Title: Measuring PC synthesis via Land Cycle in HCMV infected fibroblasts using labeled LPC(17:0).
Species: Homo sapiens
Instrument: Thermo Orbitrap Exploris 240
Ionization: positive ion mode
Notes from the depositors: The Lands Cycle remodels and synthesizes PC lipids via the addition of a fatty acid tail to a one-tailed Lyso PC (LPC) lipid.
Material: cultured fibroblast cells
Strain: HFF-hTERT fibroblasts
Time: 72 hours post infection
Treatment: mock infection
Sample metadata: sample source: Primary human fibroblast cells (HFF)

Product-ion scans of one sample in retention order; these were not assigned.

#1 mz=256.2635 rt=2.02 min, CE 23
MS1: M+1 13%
productMz = [80.9477, 256.2634]
RelativeIntensity = [7, 999]

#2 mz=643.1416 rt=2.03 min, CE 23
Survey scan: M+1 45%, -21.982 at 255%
productMz = [228.9660, 643.1409]
RelativeIntensity = [12, 999]

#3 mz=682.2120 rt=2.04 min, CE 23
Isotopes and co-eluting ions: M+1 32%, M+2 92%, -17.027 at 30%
productMz = [137.0306, 238.0839, 621.1655, 665.1860]
RelativeIntensity = [61, 58, 79, 999]

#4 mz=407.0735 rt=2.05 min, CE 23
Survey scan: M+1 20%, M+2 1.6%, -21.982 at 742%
productMz = [228.9663, 407.0734]
RelativeIntensity = [6, 999]

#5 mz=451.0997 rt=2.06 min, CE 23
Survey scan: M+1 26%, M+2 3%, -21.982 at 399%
productMz = [451.0995]
RelativeIntensity = [999]

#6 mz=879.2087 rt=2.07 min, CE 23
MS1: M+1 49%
productMz = [91.8615, 109.0351, 112.8959, 160.9366, 203.0851, 228.9695, 624.2532, 744.2236, 879.2050]
RelativeIntensity = [148, 140, 212, 151, 279, 255, 157, 153, 999]

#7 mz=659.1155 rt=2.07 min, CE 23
productMz = [203.0851, 398.3769, 599.1155, 601.1229, 659.1159]
RelativeIntensity = [327, 166, 376, 192, 999]

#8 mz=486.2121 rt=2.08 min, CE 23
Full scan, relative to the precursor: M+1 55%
productMz = [102.1279, 172.9295, 224.1134, 228.9688, 277.7353]
RelativeIntensity = [728, 285, 314, 999, 311]

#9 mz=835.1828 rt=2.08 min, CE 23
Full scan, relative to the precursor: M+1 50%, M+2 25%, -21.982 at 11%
productMz = [96.9219, 156.9751, 194.8647, 291.9741, 355.0706, 356.0708, 451.1006, 507.5031, 517.4156, 599.1147]
RelativeIntensity = [686, 506, 583, 536, 745, 999, 830, 718, 567, 692]

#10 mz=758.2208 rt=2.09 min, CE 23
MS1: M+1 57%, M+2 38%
productMz = [149.0450, 167.0560, 175.1790, 221.0848, 225.0431, 228.9627, 239.0954, 281.0505, 295.1037, 299.0617, 341.0181, 355.0700, 359.0285, 415.0365, 429.0879, 503.1073, 758.2216]
RelativeIntensity = [81, 77, 54, 163, 168, 103, 189, 499, 105, 999, 171, 513, 341, 537, 706, 595, 84]

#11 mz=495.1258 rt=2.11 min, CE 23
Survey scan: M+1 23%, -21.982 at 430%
productMz = [228.9686, 495.1258]
RelativeIntensity = [9, 999]

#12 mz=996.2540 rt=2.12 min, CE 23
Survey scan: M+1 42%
productMz = [149.0236, 193.0495, 202.0892, 214.0270, 228.9705, 237.0756, 385.0913, 429.1179, 450.4275, 526.4171, 577.1337, 599.1129, 621.1600, 725.1556, 769.1744, 770.1827, 813.2030, 814.2059, 917.1912, 947.8234, 961.2185]
RelativeIntensity = [167, 999, 94, 52, 106, 640, 933, 511, 48, 51, 777, 106, 514, 71, 782, 60, 402, 58, 92, 51, 801]
